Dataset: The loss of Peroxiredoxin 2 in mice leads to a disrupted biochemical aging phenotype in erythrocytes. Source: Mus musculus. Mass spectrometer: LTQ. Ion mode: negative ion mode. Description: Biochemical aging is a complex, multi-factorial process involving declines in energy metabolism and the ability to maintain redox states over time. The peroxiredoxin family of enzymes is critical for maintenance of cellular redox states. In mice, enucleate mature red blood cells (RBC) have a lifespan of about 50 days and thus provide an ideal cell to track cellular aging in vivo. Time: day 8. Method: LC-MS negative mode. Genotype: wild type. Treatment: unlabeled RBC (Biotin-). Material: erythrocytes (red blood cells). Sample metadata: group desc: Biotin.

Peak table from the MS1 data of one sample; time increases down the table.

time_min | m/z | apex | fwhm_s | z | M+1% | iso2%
5.82 | 845.3 | 7.1e3 | 3 | - | - | -
5.82 | 442.6 | 6.4e3 | 3 | - | - | -
5.82 | 268.3 | 4.6e3 | 8 | - | - | -
5.82 | 386.6 | 4.4e3 | 8 | - | - | -
5.82 | 723.4 | 4.3e3 | 5 | - | - | -
5.82 | 451.4 | 4.1e3 | 3 | - | - | -
5.82 | 854.4 | 4.1e3 | 4 | - | - | -
5.82 | 606.7 | 3.5e3 | 6 | - | - | -
5.82 | 744.7 | 3.4e3 | 5 | - | - | -
5.82 | 539.7 | 3.3e3 | 3 | - | - | -
5.83 | 886.5 | 7.4e3 | 3 | - | - | -
5.83 | 884.2 | 6.9e3 | 6 | - | - | -
5.83 | 823.2 | 6.8e3 | 3 | - | - | -
5.83 | 692.3 | 6.7e3 | 12 | - | - | -
5.83 | 393.4 | 6.3e3 | 17 | - | - | -
5.83 | 401.2 | 6.1e3 | 7 | - | - | -
5.83 | 399.5 | 6.0e3 | 3 | - | - | -
5.83 | 695.4 | 5.5e3 | 14 | - | - | -
5.83 | 709.6 | 4.9e3 | 2 | - | - | -
5.83 | 540.5 | 4.6e3 | 7 | - | - | -
5.83 | 880.3 | 4.3e3 | 2 | - | - | -
5.83 | 566.5 | 4.2e3 | 3 | - | - | -
5.83 | 654.9 | 3.6e3 | 6 | - | - | -
5.83 | 571.6 | 3.2e3 | 4 | - | - | -
5.83 | 582.3 | 2.4e3 | 3 | - | - | -
5.83 | 462.2 | 2.4e3 | 4 | - | - | -
5.84 | 560.6 | 1.3e4 | 32 | - | - | -
5.84 | 210.1 | 6.5e3 | 4 | - | - | -
5.84 | 887.1 | 6.2e3 | 14 | - | - | -
5.84 | 666.6 | 5.9e3 | 6 | 1 | 50 | -
5.84 | 903.8 | 5.7e3 | 6 | - | - | -
5.84 | 567.4 | 3.4e3 | 6 | - | - | -
5.84 | 202.2 | 3.4e3 | 35 | - | - | -
5.84 | 224.2 | 3.4e3 | 13 | - | - | -
5.84 | 490.2 | 1.8e3 | 3 | - | - | -
5.84 | 152.2 | 1.3e4 | 58 | - | - | -
5.84 | 505.8 | 1.0e4 | 4 | - | - | -
5.84 | 863.4 | 8.0e3 | 5 | - | - | -
5.84 | 817.4 | 5.3e3 | 5 | - | - | -
5.84 | 747.5 | 5.3e3 | 9 | - | - | -
5.84 | 422.3 | 4.6e3 | 3 | - | - | -
5.84 | 597.3 | 4.4e3 | 4 | - | - | -
5.84 | 819.1 | 4.2e3 | 3 | - | - | -
5.85 | 889.0 | 1.1e4 | 9 | 1 | 47 | -
5.85 | 839.4 | 5.8e3 | 9 | - | - | -
5.85 | 395.5 | 5.4e3 | 3 | - | - | -
5.85 | 752.5 | 5.4e3 | 11 | - | - | -
5.85 | 408.3 | 4.4e3 | 7 | - | - | -
5.85 | 607.6 | 3.4e3 | 2 | - | - | -
5.85 | 440.3 | 2.9e3 | 3 | - | - | -
5.85 | 901.6 | 2.2e3 | 3 | - | - | -
5.85 | 247.2 | 2.0e3 | 3 | - | - | -
5.86 | 420.5 | 9.6e3 | 11 | - | - | -
5.86 | 634.6 | 8.0e3 | 3 | - | - | -
5.86 | 663.4 | 7.6e3 | 8 | - | - | -
5.86 | 408.7 | 4.9e3 | 4 | - | - | -
5.86 | 493.3 | 3.6e3 | 6 | - | - | -
5.86 | 696.8 | 3.4e3 | 5 | - | - | -
5.86 | 427.3 | 2.8e3 | 3 | - | - | -
5.86 | 554.5 | 2.8e3 | 3 | - | - | -
5.86 | 788.5 | 1.4e4 | 14 | - | - | -
5.86 | 348.5 | 1.0e4 | 2 | - | - | -
5.86 | 402.4 | 6.8e3 | 5 | - | - | -
5.86 | 535.6 | 5.7e3 | 3 | - | - | -
5.86 | 677.7 | 4.7e3 | 7 | - | - | -
5.86 | 691.7 | 4.5e3 | 3 | - | - | -
5.86 | 732.5 | 4.2e3 | 11 | - | - | -
5.86 | 619.8 | 3.9e3 | 9 | - | - | -
5.86 | 414.5 | 3.5e3 | 2 | - | - | -
5.86 | 751.5 | 3.3e3 | 8 | - | - | -
5.86 | 434.4 | 3.1e3 | 4 | - | - | -
5.86 | 335.4 | 2.9e3 | 8 | - | - | -
5.86 | 495.5 | 2.8e3 | 5 | - | - | -
5.87 | 150.2 | 1.2e4 | 38 | - | - | -
5.87 | 564.6 | 1.1e4 | 12 | - | - | -
5.87 | 411.6 | 7.2e3 | 4 | - | - | -
5.87 | 412.8 | 7.0e3 | 7 | - | - | -
5.87 | 341.3 | 6.8e3 | 6 | - | - | -
5.87 | 644.6 | 6.3e3 | 3 | - | - | -
5.87 | 209.1 | 6.0e3 | 7 | - | - | -
5.87 | 883.2 | 6.0e3 | 2 | - | - | -
5.87 | 394.6 | 5.7e3 | 6 | - | - | -
5.87 | 391.5 | 5.3e3 | 7 | - | - | -
5.87 | 721.7 | 4.8e3 | 19 | - | - | -
5.87 | 356.9 | 4.6e3 | 9 | - | - | -
5.87 | 296.4 | 4.3e3 | 12 | - | - | -
5.87 | 494.5 | 2.9e3 | 4 | - | - | -
5.87 | 541.1 | 1.7e3 | 3 | - | - | -
5.88 | 838.4 | 1.1e4 | 8 | - | - | -
5.88 | 746.5 | 7.9e3 | 10 | - | - | -
5.88 | 464.7 | 6.5e3 | 4 | - | - | -
5.88 | 663.9 | 5.8e3 | 6 | - | - | -
5.88 | 864.1 | 5.7e3 | 4 | - | - | -
5.88 | 385.3 | 4.0e3 | 10 | - | - | -
5.88 | 370.7 | 3.9e3 | 10 | - | - | -
5.88 | 292.3 | 3.8e3 | 8 | - | - | -
5.88 | 681.9 | 3.5e3 | 6 | - | - | -
5.88 | 850.3 | 3.4e3 | 9 | - | - | -
5.88 | 520.5 | 3.2e3 | 8 | - | - | -
5.88 | 323.4 | 2.9e3 | 4 | - | - | -
5.88 | 274.3 | 2.6e3 | 5 | - | - | -
5.88 | 483.2 | 2.3e3 | 3 | - | - | -
5.89 | 621.7 | 1.1e4 | 13 | - | - | -
5.89 | 393.1 | 6.2e3 | 6 | - | - | -
5.89 | 693.5 | 5.1e3 | 5 | - | - | -
5.89 | 555.5 | 5.0e3 | 2 | - | - | -
5.89 | 716.4 | 4.8e3 | 3 | - | - | -
5.89 | 633.0 | 4.3e3 | 6 | - | - | -
5.89 | 878.7 | 4.3e3 | 8 | - | - | -
5.89 | 204.1 | 3.8e3 | 4 | - | - | -
5.89 | 492.4 | 3.0e3 | 4 | - | - | -
5.89 | 522.5 | 2.4e3 | 3 | - | - | -
5.89 | 228.3 | 1.1e4 | 12 | - | - | -
5.89 | 242.4 | 1.0e4 | 3 | - | - | -
5.89 | 524.7 | 1.0e4 | 2 | - | - | -
5.89 | 372.6 | 8.8e3 | 6 | - | - | -
5.89 | 882.2 | 8.4e3 | 5 | - | - | -
5.89 | 282.4 | 7.8e3 | 20 | - | - | -
5.89 | 448.5 | 7.3e3 | 7 | - | - | -
5.89 | 645.9 | 6.8e3 | 3 | - | - | -
5.89 | 748.5 | 6.5e3 | 2 | - | - | -
5.89 | 871.6 | 6.3e3 | 5 | - | - | -
5.89 | 709.1 | 5.4e3 | 2 | - | - | -
5.89 | 441.4 | 4.7e3 | 17 | - | - | -
5.89 | 430.2 | 3.5e3 | 11 | - | - | -
5.89 | 745.7 | 3.5e3 | 4 | - | - | -
5.89 | 654.5 | 2.7e3 | 3 | - | - | -
5.90 | 792.1 | 1.0e4 | 3 | - | - | -
5.90 | 822.2 | 1.0e4 | 17 | - | - | -
5.90 | 836.7 | 7.3e3 | 3 | - | - | -
5.90 | 692.8 | 6.3e3 | 3 | - | - | -
5.90 | 480.0 | 4.6e3 | 5 | - | - | -
5.90 | 796.4 | 3.6e3 | 5 | - | - | -
5.90 | 324.4 | 3.1e3 | 5 | - | - | -
5.90 | 901.7 | 2.4e3 | 2 | - | - | -
5.90 | 455.5 | 2.2e3 | 2 | - | - | -
5.91 | 556.0 | 1.2e4 | 3 | 1 | 44 | -
5.91 | 174.3 | 6.3e3 | 3 | - | - | -
5.91 | 170.2 | 5.3e3 | 24 | - | - | -
5.91 | 273.2 | 4.2e3 | 9 | - | - | -
5.91 | 342.3 | 3.1e3 | 3 | - | - | -
5.91 | 572.2 | 2.2e3 | 3 | - | - | -
5.91 | 250.3 | 1.1e4 | 10 | - | - | -
5.91 | 243.2 | 1.0e4 | 19 | - | - | -
5.91 | 881.6 | 6.7e3 | 4 | - | - | -
5.91 | 126.2 | 6.7e3 | 7 | - | - | -
5.91 | 328.4 | 6.2e3 | 5 | - | - | -
5.91 | 722.5 | 5.5e3 | 5 | - | - | -
5.91 | 380.2 | 4.7e3 | 3 | - | - | -
5.91 | 639.3 | 4.5e3 | 5 | - | - | -
5.91 | 389.2 | 4.2e3 | 7 | - | - | -
5.92 | 466.4 | 6.0e3 | 2 | - | - | -
5.92 | 508.3 | 4.6e3 | 2 | - | - | -
5.92 | 336.4 | 3.7e3 | 5 | - | - | -
5.92 | 689.5 | 3.1e3 | 5 | - | - | -
5.92 | 824.2 | 2.9e3 | 9 | - | - | -
5.92 | 543.8 | 2.8e3 | 4 | - | - | -
5.92 | 733.6 | 2.5e3 | 6 | - | - | -
5.92 | 724.3 | 2.5e3 | 2 | - | - | -
5.93 | 884.9 | 1.0e4 | 8 | - | - | -
5.93 | 438.5 | 6.7e3 | 3 | - | - | -
5.93 | 204.5 | 6.3e3 | 2 | - | - | -
5.93 | 867.2 | 5.7e3 | 6 | - | - | -
5.93 | 461.3 | 5.4e3 | 8 | - | - | -
5.93 | 416.4 | 4.4e3 | 5 | - | - | -
5.93 | 377.2 | 3.8e3 | 3 | - | - | -
5.93 | 691.3 | 3.8e3 | 5 | - | - | -
5.93 | 260.3 | 3.3e3 | 4 | - | - | -
5.93 | 865.2 | 2.8e3 | 2 | - | - | -
5.93 | 929.7 | 2.6e3 | 9 | - | - | -
5.93 | 461.6 | 6.6e3 | 5 | - | - | -
5.93 | 444.2 | 5.8e3 | 2 | - | - | -
5.93 | 767.4 | 5.7e3 | 8 | - | - | -
5.93 | 247.2 | 4.3e3 | 3 | - | - | -
5.93 | 371.6 | 4.2e3 | 10 | - | - | -
5.93 | 710.3 | 3.9e3 | 8 | 1 | 73 | -
5.93 | 390.3 | 3.8e3 | 6 | - | - | -
5.93 | 675.7 | 3.7e3 | 4 | - | - | -
5.93 | 534.9 | 3.2e3 | 4 | - | - | -
5.93 | 566.6 | 2.9e3 | 5 | - | - | -
5.93 | 891.4 | 2.5e3 | 3 | - | - | -
5.93 | 826.6 | 2.1e3 | 5 | - | - | -
5.94 | 460.8 | 1.1e4 | 3 | - | - | -
5.94 | 147.1 | 9.6e3 | 48 | - | - | -
5.94 | 828.3 | 8.3e3 | 4 | 1 | 80 | -
5.94 | 398.7 | 8.3e3 | 13 | - | - | -
5.94 | 731.6 | 7.7e3 | 24 | - | - | -
5.94 | 812.5 | 5.1e3 | 9 | - | - | -
5.94 | 225.2 | 5.0e3 | 16 | - | - | -
5.94 | 787.6 | 4.3e3 | 3 | - | - | -
5.94 | 276.2 | 3.2e3 | 3 | - | - | -
5.94 | 469.4 | 2.4e3 | 5 | - | - | -
5.94 | 854.4 | 2.0e3 | 3 | - | - | -
5.95 | 337.4 | 9.0e3 | 3 | - | - | -
5.95 | 401.4 | 7.8e3 | 9 | - | - | -
5.95 | 325.3 | 7.5e3 | 5 | - | - | -
5.95 | 338.5 | 7.3e3 | 8 | - | - | -
5.95 | 506.9 | 6.8e3 | 6 | - | - | -
5.95 | 362.3 | 3.2e3 | 5 | - | - | -
5.95 | 493.7 | 2.2e3 | 3 | - | - | -
5.96 | 397.4 | 1.3e4 | 10 | - | - | -
5.96 | 647.7 | 1.1e4 | 35 | - | - | -
5.96 | 180.1 | 8.5e3 | 9 | - | - | -
5.96 | 127.2 | 7.6e3 | 51 | - | - | -
5.96 | 464.4 | 7.4e3 | 10 | - | - | -
5.96 | 114.2 | 6.6e3 | 11 | - | - | -
5.96 | 230.1 | 6.2e3 | 17 | - | - | -
5.96 | 765.7 | 4.6e3 | 1 | - | - | -
5.96 | 716.6 | 8.2e3 | 6 | - | - | -
5.96 | 780.0 | 7.5e3 | 7 | - | - | -
5.96 | 132.2 | 7.3e3 | 13 | - | - | -
5.96 | 692.6 | 4.9e3 | 2 | - | - | -
5.96 | 771.7 | 4.1e3 | 3 | - | - | -
5.96 | 495.1 | 2.7e3 | 3 | - | - | -
5.97 | 102.2 | 1.1e4 | 49 | - | - | -
5.97 | 582.0 | 8.8e3 | 2 | - | - | -
5.97 | 354.7 | 5.9e3 | 5 | - | - | -
5.97 | 665.6 | 5.4e3 | 3 | - | - | -
5.97 | 192.2 | 4.9e3 | 9 | - | - | -
5.97 | 708.8 | 4.3e3 | 9 | - | - | -
5.97 | 694.6 | 4.0e3 | 10 | - | - | -
5.97 | 302.4 | 3.8e3 | 14 | - | - | -
5.97 | 240.3 | 3.2e3 | 5 | - | - | -
5.97 | 246.2 | 3.0e3 | 5 | - | - | -
5.98 | 138.2 | 7.3e3 | 38 | - | - | -
5.98 | 465.5 | 6.9e3 | 7 | - | - | -
5.98 | 666.6 | 6.0e3 | 8 | 1 | 68 | -
5.98 | 435.4 | 4.0e3 | 7 | - | - | -
5.98 | 744.6 | 3.0e3 | 9 | - | - | -
5.98 | 496.4 | 2.7e3 | 6 | - | - | -
5.98 | 580.1 | 2.3e3 | 3 | - | - | -
5.98 | 814.5 | 1.5e3 | 2 | - | - | -
5.98 | 884.1 | 1.1e4 | 4 | - | - | -
5.98 | 844.2 | 9.8e3 | 3 | - | - | -
5.98 | 887.8 | 8.5e3 | 4 | - | - | -
5.98 | 650.7 | 8.3e3 | 3 | - | - | -
5.98 | 776.6 | 8.2e3 | 13 | - | - | -
5.98 | 889.5 | 6.4e3 | 3 | - | - | -
5.98 | 474.5 | 6.0e3 | 12 | - | - | -
5.98 | 634.0 | 3.5e3 | 3 | - | - | -
5.98 | 379.1 | 3.2e3 | 5 | - | - | -
5.98 | 781.1 | 2.9e3 | 9 | - | - | -
5.98 | 697.3 | 2.2e3 | 5 | - | - | -
5.99 | 766.4 | 1.0e4 | 6 | - | - | -
5.99 | 368.4 | 9.2e3 | 3 | - | - | -
5.99 | 418.4 | 8.6e3 | 3 | - | - | -
5.99 | 645.7 | 8.4e3 | 5 | - | - | -
5.99 | 400.2 | 8.1e3 | 5 | - | - | -
5.99 | 592.5 | 7.7e3 | 4 | 1 | 44 | -
5.99 | 153.2 | 7.4e3 | 17 | - | - | -
5.99 | 883.3 | 6.2e3 | 3 | - | - | -
5.99 | 594.6 | 5.3e3 | 3 | - | - | -
5.99 | 369.4 | 4.4e3 | 5 | - | - | -
5.99 | 216.2 | 4.3e3 | 17 | - | - | -
5.99 | 736.2 | 4.3e3 | 2 | - | - | -
5.99 | 323.3 | 3.7e3 | 6 | - | - | -
5.99 | 768.5 | 3.3e3 | 8 | - | - | -
5.99 | 654.8 | 2.7e3 | 4 | - | - | -
5.99 | 753.6 | 2.5e3 | 4 | - | - | -
6.00 | 776.1 | 8.3e3 | 5 | - | - | -
6.00 | 401.6 | 6.5e3 | 3 | - | - | -
6.00 | 878.4 | 5.5e3 | 2 | - | - | -
6.00 | 421.4 | 5.0e3 | 14 | - | - | -
6.00 | 807.0 | 3.8e3 | 3 | - | - | -
6.00 | 706.1 | 3.0e3 | 3 | - | - | -
6.00 | 563.7 | 2.4e3 | 5 | - | - | -
6.00 | 486.2 | 1.2e4 | 3 | - | - | -
6.00 | 400.7 | 1.0e4 | 4 | - | - | -
6.00 | 355.2 | 8.8e3 | 4 | - | - | -
6.00 | 487.2 | 8.8e3 | 2 | - | - | -
6.00 | 340.4 | 7.9e3 | 2 | - | - | -
6.00 | 485.4 | 5.4e3 | 3 | - | - | -
6.00 | 679.7 | 4.0e3 | 6 | - | - | -
6.00 | 817.9 | 4.0e3 | 3 | - | - | -
6.00 | 903.7 | 3.7e3 | 3 | - | - | -
6.00 | 426.4 | 3.4e3 | 8 | - | - | -
6.00 | 378.3 | 3.4e3 | 6 | - | - | -
6.01 | 639.7 | 5.4e3 | 5 | - | - | -
6.01 | 460.5 | 5.2e3 | 6 | - | - | -
6.01 | 541.0 | 5.0e3 | 6 | - | - | -
6.01 | 386.5 | 5.0e3 | 12 | - | - | -
6.01 | 864.3 | 4.4e3 | 5 | - | - | -
6.01 | 771.6 | 4.3e3 | 2 | - | - | -
6.01 | 680.7 | 4.1e3 | 15 | - | - | -
6.01 | 512.4 | 3.9e3 | 2 | - | - | -
6.01 | 683.9 | 2.4e3 | 5 | - | - | -
6.01 | 530.3 | 2.3e3 | 3 | - | - | -
6.02 | 109.1 | 9.0e3 | 29 | - | - | -
6.02 | 356.5 | 6.2e3 | 3 | - | - | -
6.02 | 519.6 | 6.1e3 | 3 | - | - | -
6.02 | 326.4 | 5.4e3 | 9 | - | - | -
6.02 | 310.5 | 5.0e3 | 13 | - | - | -
6.02 | 478.4 | 4.6e3 | 11 | - | - | -
6.02 | 156.2 | 3.7e3 | 6 | - | - | -
6.02 | 715.7 | 3.5e3 | 7 | - | - | -
6.02 | 444.1 | 3.2e3 | 3 | - | - | -
6.02 | 676.8 | 3.2e3 | 5 | - | - | -
6.02 | 535.6 | 3.0e3 | 6 | - | - | -
6.02 | 218.1 | 3.0e3 | 3 | - | - | -
6.02 | 307.3 | 2.2e3 | 4 | - | - | -
6.03 | 888.9 | 1.2e4 | 6 | 1 | 50 | -
6.03 | 128.2 | 6.4e3 | 13 | - | - | -
6.03 | 477.4 | 5.8e3 | 6 | - | - | -
6.03 | 678.7 | 5.6e3 | 7 | - | - | -
6.03 | 777.3 | 4.5e3 | 6 | - | - | -
6.03 | 224.2 | 3.5e3 | 17 | - | - | -
6.03 | 457.3 | 3.2e3 | 19 | - | - | -
6.03 | 653.1 | 3.0e3 | 3 | - | - | -
6.03 | 266.3 | 2.7e3 | 12 | - | - | -
6.03 | 698.6 | 2.6e3 | 2 | - | - | -
6.03 | 187.2 | 1.3e4 | 36 | - | - | -
6.03 | 257.3 | 7.5e3 | 14 | - | - | -
6.03 | 664.6 | 7.4e3 | 9 | - | - | -
6.03 | 880.9 | 7.4e3 | 8 | - | - | -
6.03 | 328.7 | 7.2e3 | 9 | - | - | -
6.03 | 357.3 | 7.1e3 | 7 | - | - | -
6.03 | 775.6 | 5.2e3 | 20 | - | - | -
6.03 | 372.4 | 4.9e3 | 7 | - | - | -
6.03 | 681.6 | 4.2e3 | 5 | - | - | -
6.03 | 682.6 | 3.2e3 | 9 | - | - | -
6.03 | 610.9 | 3.1e3 | 3 | - | - | -
6.03 | 376.2 | 2.8e3 | 5 | - | - | -
6.03 | 435.4 | 2.7e3 | 2 | - | - | -
6.03 | 673.7 | 1.9e3 | 4 | - | - | -
6.04 | 866.3 | 7.7e3 | 9 | - | - | -
6.04 | 442.5 | 6.6e3 | 5 | - | - | -
6.04 | 429.0 | 5.7e3 | 5 | - | - | -
6.04 | 689.0 | 5.3e3 | 6 | - | - | -
6.04 | 850.5 | 4.0e3 | 2 | - | - | -
6.04 | 818.5 | 3.9e3 | 9 | - | - | -
6.04 | 637.7 | 3.7e3 | 2 | - | - | -
6.04 | 855.5 | 2.9e3 | 3 | - | - | -
6.04 | 658.6 | 2.1e3 | 3 | - | - | -
6.05 | 791.5 | 1.3e4 | 18 | - | - | -
6.05 | 212.2 | 9.0e3 | 22 | - | - | -
6.05 | 420.5 | 8.4e3 | 5 | - | - | -
6.05 | 363.3 | 5.6e3 | 9 | - | - | -
6.05 | 635.7 | 5.1e3 | 8 | - | - | -
6.05 | 865.6 | 5.0e3 | 4 | - | - | -
6.05 | 142.2 | 4.9e3 | 10 | - | - | -
6.05 | 819.5 | 4.4e3 | 4 | - | - | -
6.05 | 275.1 | 3.8e3 | 11 | - | - | -
6.05 | 696.2 | 3.8e3 | 6 | - | - | -
6.05 | 368.7 | 3.4e3 | 11 | - | - | -
6.05 | 386.9 | 3.3e3 | 7 | - | - | -
6.05 | 349.3 | 3.1e3 | 4 | - | - | -
6.05 | 292.2 | 2.9e3 | 3 | - | - | -
6.05 | 816.5 | 1.7e3 | 3 | - | - | -
6.05 | 278.2 | 1.1e4 | 17 | - | - | -
6.05 | 242.4 | 1.0e4 | 3 | - | - | -
6.05 | 399.2 | 8.1e3 | 8 | - | - | -
6.05 | 395.4 | 8.0e3 | 8 | - | - | -
6.05 | 659.6 | 7.5e3 | 9 | - | - | -
6.05 | 262.3 | 5.7e3 | 6 | - | - | -
6.05 | 499.3 | 3.6e3 | 3 | - | - | -
6.05 | 413.7 | 3.6e3 | 4 | - | - | -
6.05 | 692.5 | 3.2e3 | 3 | - | - | -
6.06 | 261.3 | 1.1e4 | 3 | - | - | -
6.06 | 804.7 | 1.0e4 | 4 | - | - | -
6.06 | 807.3 | 9.8e3 | 8 | - | - | -
6.06 | 393.4 | 5.3e3 | 6 | - | - | -
6.06 | 707.7 | 2.8e3 | 5 | - | - | -
6.07 | 837.1 | 1.2e4 | 14 | - | - | -
6.07 | 879.9 | 9.0e3 | 16 | - | - | -
6.07 | 120.2 | 7.1e3 | 52 | - | - | -
6.07 | 343.2 | 6.7e3 | 6 | - | - | -
6.07 | 666.1 | 6.6e3 | 4 | - | - | -
6.07 | 452.3 | 6.5e3 | 3 | - | - | -
6.07 | 710.4 | 5.3e3 | 6 | - | - | -
6.07 | 239.2 | 5.2e3 | 22 | - | - | -
6.07 | 520.5 | 4.1e3 | 18 | - | - | -
6.07 | 449.5 | 3.9e3 | 5 | - | - | -
6.07 | 336.5 | 2.9e3 | 5 | - | - | -
6.08 | 582.0 | 1.2e4 | 3 | 1 | 42 | -
6.08 | 415.4 | 6.6e3 | 6 | - | - | -
6.08 | 412.8 | 6.5e3 | 6 | - | - | -
6.08 | 111.2 | 6.1e3 | 6 | - | - | -
6.08 | 498.3 | 3.9e3 | 3 | - | - | -
6.08 | 416.7 | 3.3e3 | 5 | - | - | -
6.08 | 853.8 | 3.1e3 | 4 | - | - | -
6.08 | 504.5 | 3.0e3 | 4 | - | - | -
6.08 | 805.1 | 1.1e4 | 10 | - | - | -
6.08 | 872.3 | 6.5e3 | 14 | - | - | -
6.08 | 724.6 | 5.1e3 | 7 | 1 | 40 | -
6.08 | 680.1 | 4.6e3 | 5 | - | - | -
6.08 | 777.8 | 4.0e3 | 2 | - | - | -
6.08 | 788.3 | 3.9e3 | 3 | - | - | -
6.08 | 218.2 | 3.9e3 | 3 | - | - | -
6.08 | 274.3 | 3.5e3 | 10 | - | - | -
6.08 | 426.5 | 3.3e3 | 3 | - | - | -
6.08 | 569.6 | 3.0e3 | 4 | - | - | -
6.08 | 538.9 | 2.9e3 | 4 | - | - | -
6.08 | 625.3 | 2.4e3 | 3 | - | - | -
6.09 | 352.5 | 1.3e4 | 3 | - | - | -
6.09 | 806.2 | 1.3e4 | 6 | - | - | -
6.09 | 794.4 | 5.8e3 | 8 | - | - | -
6.09 | 280.4 | 4.8e3 | 8 | - | - | -
6.09 | 287.2 | 4.3e3 | 3 | - | - | -
6.09 | 479.3 | 4.3e3 | 8 | - | - | -
6.09 | 341.6 | 4.0e3 | 4 | - | - | -
